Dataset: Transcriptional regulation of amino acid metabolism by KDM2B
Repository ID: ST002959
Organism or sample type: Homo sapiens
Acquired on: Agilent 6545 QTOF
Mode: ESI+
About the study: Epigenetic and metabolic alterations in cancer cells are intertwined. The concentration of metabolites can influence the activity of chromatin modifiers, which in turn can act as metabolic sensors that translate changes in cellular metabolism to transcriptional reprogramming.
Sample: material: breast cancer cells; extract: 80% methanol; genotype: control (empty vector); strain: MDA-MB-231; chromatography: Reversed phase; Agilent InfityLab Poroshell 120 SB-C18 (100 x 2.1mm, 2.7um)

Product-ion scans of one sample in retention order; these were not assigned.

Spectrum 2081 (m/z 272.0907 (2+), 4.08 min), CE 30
strong (>30%): 119.0494 123.0441 147.0450 165.0543 179.0492 208.0970 232.0740 233.0590
medium (5-30%): 84.0454 130.0509 162.0920 189.0332 217.5742 308.0886

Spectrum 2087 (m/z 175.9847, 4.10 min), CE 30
strong (>30%): 88.0221 130.0326
medium (5-30%): 114.9570 115.9641 117.9800 131.0358
weak (<5%): 89.0255 116.9729 132.9670 161.0090

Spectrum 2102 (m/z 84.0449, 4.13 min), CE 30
strong (>30%): 84.0455
medium (5-30%): 56.0503
weak (<5%): 55.0551 71.9525

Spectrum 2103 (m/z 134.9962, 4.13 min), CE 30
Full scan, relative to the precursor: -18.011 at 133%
strong (>30%): 84.9605 91.0552 107.0488
medium (5-30%): 53.0394 90.0176 95.0503 111.1121

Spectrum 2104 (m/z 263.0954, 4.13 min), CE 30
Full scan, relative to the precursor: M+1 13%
strong (>30%): 263.0976
weak (<5%): 70.2580

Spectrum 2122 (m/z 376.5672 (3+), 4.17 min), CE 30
strong (>30%): 84.0813 86.0970 129.1023 143.1172 358.7038 716.4006
medium (5-30%): 201.1226 308.1818 349.7012 359.2073 404.2607 532.3273 619.3542 717.4009

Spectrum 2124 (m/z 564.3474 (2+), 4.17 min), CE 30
strong (>30%): 129.1023 716.4009 717.4041 886.5094
medium (5-30%): 84.0813 228.1341 242.1875 299.2080 313.2253 327.2042 507.8099 699.3741 815.4742 887.5143

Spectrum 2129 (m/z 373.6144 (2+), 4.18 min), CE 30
strong (>30%): 136.0622 160.0430
medium (5-30%): 70.0662 71.6513 76.0225 84.0455 116.0533 137.0660 162.0219 179.0494 189.0332 206.0753 233.0596 256.1277

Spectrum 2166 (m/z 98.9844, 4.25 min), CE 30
strong (>30%): 98.9845
weak (<5%): 53.0394 55.0552 70.0657 71.0499 81.0707 82.0297 83.0862

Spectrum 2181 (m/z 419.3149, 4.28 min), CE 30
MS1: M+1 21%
strong (>30%): 57.0710 71.0864 85.1018 149.0232
weak (<5%): 127.1479 150.0273 167.0331

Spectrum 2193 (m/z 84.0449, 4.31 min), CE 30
strong (>30%): 84.0455
medium (5-30%): 56.0503
weak (<5%): 55.0552 71.9525

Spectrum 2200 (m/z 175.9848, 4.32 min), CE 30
strong (>30%): 88.0222 130.0326
medium (5-30%): 114.9571 115.9644 116.9718 117.9800 131.0362 132.9673 161.0092
weak (<5%): 89.0256 161.9692

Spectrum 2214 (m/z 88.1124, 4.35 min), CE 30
strong (>30%): 70.0662
medium (5-30%): 72.9987
weak (<5%): 69.0708 72.0451

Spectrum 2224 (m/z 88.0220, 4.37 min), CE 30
strong (>30%): 70.0662
medium (5-30%): 69.0707 72.9988

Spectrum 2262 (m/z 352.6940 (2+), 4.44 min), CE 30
strong (>30%): 74.0607 86.0970 134.0454 357.2137 442.3058
medium (5-30%): 84.0814 88.0402 141.0660 159.0777 235.0942 272.1781 470.3012 543.3483 571.3415

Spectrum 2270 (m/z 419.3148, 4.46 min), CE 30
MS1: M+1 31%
strong (>30%): 57.0709 71.0863 85.1017 149.0231
weak (<5%): 150.0271

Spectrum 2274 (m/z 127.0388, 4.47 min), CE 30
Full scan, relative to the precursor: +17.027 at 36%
strong (>30%): 127.0392
medium (5-30%): 71.0499 72.8753 81.0707 82.0657 83.0862 84.0820 85.0519 109.0291 113.0192

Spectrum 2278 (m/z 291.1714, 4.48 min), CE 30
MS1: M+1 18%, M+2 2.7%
strong (>30%): 228.1048 246.1130
medium (5-30%): 71.0039 157.0684 173.0790 186.0926 210.0931 227.1086 245.1168
weak (<5%): 90.0556 129.0719 185.0975 229.1084

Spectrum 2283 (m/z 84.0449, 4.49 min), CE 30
strong (>30%): 84.0455
medium (5-30%): 56.0503
weak (<5%): 55.0552 56.9660

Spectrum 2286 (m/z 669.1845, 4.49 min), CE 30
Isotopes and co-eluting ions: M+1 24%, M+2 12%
strong (>30%): 156.0650 179.0492 184.0608
medium (5-30%): 142.0326 162.0219 170.0269 205.0672 233.0596 245.0584 287.0680 291.0624 304.0974 308.0895 334.1053

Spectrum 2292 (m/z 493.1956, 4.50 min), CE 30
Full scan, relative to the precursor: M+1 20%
strong (>30%): 158.1173
medium (5-30%): 112.1119 162.0215 179.0493 189.0334 202.1081 220.1192 233.0594 256.0260 274.0362 292.0492 300.1370 308.0898 345.0717

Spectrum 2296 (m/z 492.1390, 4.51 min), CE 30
strong (>30%): 158.1172 202.1080 274.0357 292.0495 362.0778
medium (5-30%): 112.1129 179.0491 220.1196 233.0593 247.0496 291.0372 314.0570 344.0690 419.0728

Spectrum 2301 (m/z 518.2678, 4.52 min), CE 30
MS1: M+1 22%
strong (>30%): 210.0928
medium (5-30%): 202.1085 209.0971 211.0960 228.1049 246.1139 356.1655 437.1900 455.1970
weak (<5%): 168.0471 227.1086 338.1607 454.2043 473.2069

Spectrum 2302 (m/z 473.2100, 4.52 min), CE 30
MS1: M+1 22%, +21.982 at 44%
strong (>30%): 210.0931 228.1052
medium (5-30%): 168.0472 186.0928 202.1081 209.0973 211.0959 227.1089 246.1138 254.0992 272.1093 308.1465 356.1668
weak (<5%): 338.1555

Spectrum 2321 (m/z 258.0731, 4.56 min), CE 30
strong (>30%): 68.8876 89.0605 112.1131 141.8288 205.8129 218.0712 229.9296

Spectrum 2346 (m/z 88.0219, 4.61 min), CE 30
strong (>30%): 70.0657
medium (5-30%): 72.9988
weak (<5%): 56.0502 69.0707

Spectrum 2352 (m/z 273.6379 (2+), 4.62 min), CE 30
strong (>30%): 86.0967 187.0906 209.1171 273.6394 304.1624
medium (5-30%): 70.0657 74.0064 84.0447 119.0274 159.0948 175.1183 209.6203 258.9027 417.2469

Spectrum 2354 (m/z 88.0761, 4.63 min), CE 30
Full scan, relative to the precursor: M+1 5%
strong (>30%): 88.0763
medium (5-30%): 70.0662
weak (<5%): 56.0502 69.0707 72.9989

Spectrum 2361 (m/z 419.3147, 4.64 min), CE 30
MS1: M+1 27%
strong (>30%): 57.0709 71.0863 85.1018 149.0231
weak (<5%): 70.0677 150.0273

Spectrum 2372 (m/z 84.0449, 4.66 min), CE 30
strong (>30%): 84.0454
medium (5-30%): 56.0503
weak (<5%): 55.0554 71.9525

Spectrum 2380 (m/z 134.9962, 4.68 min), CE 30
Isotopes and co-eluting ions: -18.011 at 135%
strong (>30%): 59.0499 84.9606 107.0490
medium (5-30%): 64.9908 65.9880 90.0184 95.0494 96.0432 102.9708

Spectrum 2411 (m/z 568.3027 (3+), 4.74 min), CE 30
strong (>30%): 127.2364 129.1011 137.0371 186.1240 197.1017 225.0965 381.5017 612.6776 626.7375 924.7745 1067.5389 1068.4990 1614.0737

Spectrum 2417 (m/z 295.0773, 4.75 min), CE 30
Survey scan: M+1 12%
strong (>30%): 203.0489 231.0811 236.8788 254.8880 295.0791
medium (5-30%): 204.0572 208.8827 218.8675 226.8945 250.8948 265.8676 267.0475 267.8814 268.9037

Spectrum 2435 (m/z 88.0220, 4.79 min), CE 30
strong (>30%): 70.0657
medium (5-30%): 69.0707 72.9988
weak (<5%): 56.0504 68.0504

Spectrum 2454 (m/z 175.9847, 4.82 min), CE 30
strong (>30%): 88.0222 130.0327
medium (5-30%): 114.9560 115.9644 116.9718 117.9801 131.0360 132.9672 161.0093
weak (<5%): 89.0256 161.9689

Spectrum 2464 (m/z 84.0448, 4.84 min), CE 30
strong (>30%): 84.0447
medium (5-30%): 56.0503
weak (<5%): 55.0551 57.0345 71.9525

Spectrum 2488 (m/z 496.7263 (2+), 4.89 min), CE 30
strong (>30%): 136.0760
medium (5-30%): 70.2859 129.1022 137.0782 226.1185 299.1394 300.1429 477.2452
weak (<5%): 84.0813 243.1449 288.9362 406.2104 411.3367 481.2453

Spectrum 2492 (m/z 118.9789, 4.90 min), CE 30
strong (>30%): 72.0817 91.0552
medium (5-30%): 55.9354 56.0503 56.9431 58.0660 72.9379 74.0608 86.9935 88.0214 90.9482 104.9634

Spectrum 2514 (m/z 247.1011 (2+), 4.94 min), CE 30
strong (>30%): 112.1129 158.1173 162.0213 179.0489
medium (5-30%): 56.0503 76.0225 84.0447 86.0970 88.0763 102.0553 130.0496 215.5851 233.0596 308.0895

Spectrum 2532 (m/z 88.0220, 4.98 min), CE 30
strong (>30%): 70.0657
medium (5-30%): 72.9988
weak (<5%): 69.0707

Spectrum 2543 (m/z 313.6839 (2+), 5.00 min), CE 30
strong (>30%): 70.0658 74.0609 91.0550 190.6237 263.1625 525.3135
medium (5-30%): 71.7198 84.0447 149.0233 240.1557 241.1471 254.1603 263.6612 412.2244

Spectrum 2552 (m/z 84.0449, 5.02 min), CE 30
strong (>30%): 84.0455
medium (5-30%): 56.0503
weak (<5%): 55.0552 56.9660 71.9525

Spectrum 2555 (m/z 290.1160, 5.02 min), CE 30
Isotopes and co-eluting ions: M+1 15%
strong (>30%): 119.0866 120.0900 142.0324 170.0273 245.0584
medium (5-30%): 65.0479 66.0241

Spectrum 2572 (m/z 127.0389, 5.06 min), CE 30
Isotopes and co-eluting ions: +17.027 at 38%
strong (>30%): 127.0392
medium (5-30%): 55.0552 71.0499 81.0707 82.0657 83.0862 84.0813 85.0512 92.9415 109.0291

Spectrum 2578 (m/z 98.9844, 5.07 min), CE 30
strong (>30%): 98.9845
weak (<5%): 55.0552 56.0502 57.0345 58.0295 69.0342 70.0657 71.0499 79.0550 81.0700 82.0297 83.0862

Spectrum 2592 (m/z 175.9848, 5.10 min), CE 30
strong (>30%): 88.0222 130.0327
medium (5-30%): 72.0818 114.9571 115.9643 116.9718 117.9800 131.0365 132.9671 159.0475 161.0088
weak (<5%): 84.9605 143.9591 161.9689

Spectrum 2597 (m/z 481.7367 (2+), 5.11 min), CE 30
strong (>30%): 84.0448 102.0552 130.0509 148.0597 217.0820 686.3700 687.3743 815.4080
medium (5-30%): 86.0970 241.0832 259.0925 334.6844 442.3060 571.3415

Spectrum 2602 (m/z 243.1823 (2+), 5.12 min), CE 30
strong (>30%): 102.0914 123.1165 243.1848 302.1950
medium (5-30%): 57.0705 62.0610 71.0545 81.0700 95.0854 103.0947 128.1079 225.2215 303.1990 424.3032

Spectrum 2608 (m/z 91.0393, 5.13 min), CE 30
strong (>30%): 72.0818
medium (5-30%): 59.0309 65.0395 70.0657 72.9379 73.0852 77.0410

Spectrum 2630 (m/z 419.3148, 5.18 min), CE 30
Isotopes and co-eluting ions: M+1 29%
strong (>30%): 57.0706 71.0864 85.1019 149.0233
weak (<5%): 150.0273 167.0331

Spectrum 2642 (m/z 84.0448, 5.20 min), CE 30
strong (>30%): 84.0455
medium (5-30%): 56.0503
weak (<5%): 55.0551

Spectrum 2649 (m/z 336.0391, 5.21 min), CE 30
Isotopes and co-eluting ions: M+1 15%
strong (>30%): 130.0649
medium (5-30%): 55.9354 117.0570 131.0725 200.0020 247.0866 258.0081 264.0189
weak (<5%): 73.9871 150.1267 206.9574

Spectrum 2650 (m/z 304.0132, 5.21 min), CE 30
strong (>30%): 130.0650
medium (5-30%): 131.0732 132.0802 144.0806 159.0911 216.9820 217.9888 218.9971 234.9923 244.0064 264.0189 276.0315 277.0293 287.9965

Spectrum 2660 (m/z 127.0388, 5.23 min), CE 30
strong (>30%): 127.0392
medium (5-30%): 82.0657 109.0291
weak (<5%): 55.0552 70.0657 71.0499 81.0707 83.0862 85.0512 100.0760

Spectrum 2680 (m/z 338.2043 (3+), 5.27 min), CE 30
strong (>30%): 86.0969 175.1180 338.2075 387.1978 409.2641 428.7569
medium (5-30%): 112.0872 194.1025 313.7096 332.5278 419.7473 420.2458 429.2536 474.2335

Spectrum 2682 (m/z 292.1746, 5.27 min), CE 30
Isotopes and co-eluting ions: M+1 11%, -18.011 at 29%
strong (>30%): 119.1544 132.8655 149.0233 213.0881

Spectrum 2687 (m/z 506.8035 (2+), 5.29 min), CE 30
strong (>30%): 136.0623 175.1201 485.7926 489.2867 497.8017 498.2974
medium (5-30%): 476.7919 477.2868 486.2892 489.7887 498.7919 506.8032 821.4780 838.4832

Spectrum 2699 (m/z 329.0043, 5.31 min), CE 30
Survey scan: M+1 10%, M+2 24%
strong (>30%): 98.9845
medium (5-30%): 174.9927
weak (<5%): 176.9882

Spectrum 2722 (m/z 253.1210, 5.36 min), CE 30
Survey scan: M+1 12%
strong (>30%): 144.0654
medium (5-30%): 98.0606 98.9841 166.0523 190.0531 208.0630
weak (<5%): 56.0503 57.0709

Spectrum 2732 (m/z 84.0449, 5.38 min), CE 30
strong (>30%): 84.0447
medium (5-30%): 56.0503
weak (<5%): 55.0552 71.9525

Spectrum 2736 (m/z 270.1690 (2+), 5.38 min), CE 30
strong (>30%): 70.0657 127.0866 241.6594 385.2556
medium (5-30%): 57.0709 69.0707 71.0863 83.0862 97.1017 136.0625 155.0822 253.1641 272.1696 288.2016

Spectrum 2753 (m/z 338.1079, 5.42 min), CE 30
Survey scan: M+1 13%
strong (>30%): 61.0117 203.0542
medium (5-30%): 75.0272 103.0214 127.0569 136.0624 175.0582 202.0592
weak (<5%): 155.0507 204.0570 238.0761 338.1093

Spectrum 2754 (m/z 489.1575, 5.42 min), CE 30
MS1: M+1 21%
strong (>30%): 136.0625
medium (5-30%): 298.0968
weak (<5%): 64.0024 78.9271 85.9842 414.0242

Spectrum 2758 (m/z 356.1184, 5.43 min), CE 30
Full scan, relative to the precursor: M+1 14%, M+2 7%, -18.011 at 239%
strong (>30%): 136.0623 189.0378
medium (5-30%): 61.0116 75.0271 155.0511 160.0604 203.0549
weak (<5%): 57.0709 71.0863 117.0738 137.0660 188.0437 324.0947

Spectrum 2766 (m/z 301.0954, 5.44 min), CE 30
strong (>30%): 136.0625
medium (5-30%): 137.0655 158.1175

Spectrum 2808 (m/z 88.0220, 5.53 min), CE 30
strong (>30%): 70.0662
medium (5-30%): 69.0707 72.9987
weak (<5%): 56.0503

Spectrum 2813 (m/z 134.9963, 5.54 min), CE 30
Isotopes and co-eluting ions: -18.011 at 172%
strong (>30%): 84.9604 107.0489
medium (5-30%): 53.0394 73.0657 91.0552 95.0503 104.9492 106.0737

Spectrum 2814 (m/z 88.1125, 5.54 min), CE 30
strong (>30%): 70.0657
medium (5-30%): 72.9988
weak (<5%): 56.0506 72.0452

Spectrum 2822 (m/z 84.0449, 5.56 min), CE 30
strong (>30%): 84.0455
medium (5-30%): 56.0503
weak (<5%): 55.0552 70.0840 71.9525

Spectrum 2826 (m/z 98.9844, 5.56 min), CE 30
strong (>30%): 98.9845
weak (<5%): 53.0394 55.0188 58.0295 63.0511 69.0342 70.0657 71.0499 72.0823 81.0700 83.0137

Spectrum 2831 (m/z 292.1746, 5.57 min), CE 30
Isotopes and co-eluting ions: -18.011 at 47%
strong (>30%): 57.0137 75.0123 129.0413 148.0428 149.0233 252.8930

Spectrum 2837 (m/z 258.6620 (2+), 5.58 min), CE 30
strong (>30%): 120.0813 369.2472
medium (5-30%): 84.0813 121.0847 166.0872 235.6592 240.1698 241.1542 250.1501 258.6614 306.2154 334.2141 351.2369 370.2512

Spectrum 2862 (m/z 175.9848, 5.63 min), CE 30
strong (>30%): 88.0222 130.0326
medium (5-30%): 114.9571 115.9644 116.9719 117.9801 131.0364 132.9670 161.0090
weak (<5%): 143.9590 161.9706

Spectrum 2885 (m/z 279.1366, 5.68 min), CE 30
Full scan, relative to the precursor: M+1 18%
strong (>30%): 86.0970 166.0525 215.1384
medium (5-30%): 74.0245 75.0270 130.0494 149.0229 180.1015 279.1356
weak (<5%): 223.0762

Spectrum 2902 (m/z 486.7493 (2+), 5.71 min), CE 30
strong (>30%): 72.0818 173.0918 339.7059 607.3361
medium (5-30%): 102.0553 203.1039 267.1013 290.1745 304.1678 353.7048 470.2722 608.3284 678.4041 706.4084

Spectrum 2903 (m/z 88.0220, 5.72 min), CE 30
strong (>30%): 70.0657
medium (5-30%): 69.0707 72.9988
weak (<5%): 56.0504

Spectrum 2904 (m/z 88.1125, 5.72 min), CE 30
strong (>30%): 70.0657
medium (5-30%): 72.9988
weak (<5%): 56.0502 69.0707 71.0692 72.0452

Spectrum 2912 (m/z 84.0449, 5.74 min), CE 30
strong (>30%): 84.0455
medium (5-30%): 56.0503
weak (<5%): 55.0552 71.9525

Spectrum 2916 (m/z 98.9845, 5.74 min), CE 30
strong (>30%): 98.9845
weak (<5%): 55.0552 57.0345 58.0299 70.0657 71.0499 72.8753 81.0707 82.0290 83.0130

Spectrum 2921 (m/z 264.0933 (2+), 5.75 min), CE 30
strong (>30%): 84.0454 103.0550 131.0492 146.0974 169.0867 179.0491 192.1016 209.5762
medium (5-30%): 70.0661 76.0401 86.0970 130.0495 232.5776 233.0596

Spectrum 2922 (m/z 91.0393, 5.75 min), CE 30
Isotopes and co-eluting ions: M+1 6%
strong (>30%): 72.0817
medium (5-30%): 59.0309 65.0395 73.0461
weak (<5%): 56.0869

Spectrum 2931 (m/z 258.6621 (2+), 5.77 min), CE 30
strong (>30%): 120.0811 369.2484
medium (5-30%): 70.1447 114.0923 166.0872 235.6593 236.1611 240.1698 250.1501 258.6619 306.2208 334.2145 351.2383 370.2512

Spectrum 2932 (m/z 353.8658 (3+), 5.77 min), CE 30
strong (>30%): 86.0970 110.0721 120.0814 136.0760 166.0851 233.1271 317.6998 377.2200 433.7584
medium (5-30%): 289.5053 303.7004 434.2567 455.3080 617.3646

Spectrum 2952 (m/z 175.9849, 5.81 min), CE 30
strong (>30%): 88.0222 130.0326
medium (5-30%): 114.9571 115.9643 116.9729 117.9800 131.0359 132.9672 161.0089 161.9691
weak (<5%): 84.9604 143.9591

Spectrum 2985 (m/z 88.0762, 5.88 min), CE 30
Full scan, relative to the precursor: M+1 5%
strong (>30%): 88.0763
medium (5-30%): 70.0662
weak (<5%): 56.0502 69.0706 72.9988

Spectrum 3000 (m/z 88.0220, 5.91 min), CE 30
strong (>30%): 70.0657
medium (5-30%): 69.0707 72.9988
weak (<5%): 56.0502

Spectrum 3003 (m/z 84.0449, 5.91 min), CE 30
strong (>30%): 84.0447
medium (5-30%): 56.0503
weak (<5%): 55.0552 71.9525

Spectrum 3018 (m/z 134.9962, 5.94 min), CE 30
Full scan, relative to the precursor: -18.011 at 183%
strong (>30%): 84.9604 107.0488
medium (5-30%): 53.0394 74.0844 79.0550 91.0552 95.0503 102.9708 106.0737 117.0714

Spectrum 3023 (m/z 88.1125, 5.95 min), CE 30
strong (>30%): 70.0662
medium (5-30%): 72.9988
weak (<5%): 69.0707 72.0453

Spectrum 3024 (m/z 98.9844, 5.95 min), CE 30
strong (>30%): 98.9845
weak (<5%): 50.0385 53.0394 58.0295 69.0348 70.0662 71.0499 72.0452 72.8753 81.0707 83.0862

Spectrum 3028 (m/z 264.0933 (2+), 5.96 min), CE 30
strong (>30%): 84.0447 146.0959 179.0491 192.1019
medium (5-30%): 76.0226 103.0550 120.0812 130.0495 131.0498 162.0217 169.0869 209.5740 232.5777 233.0596
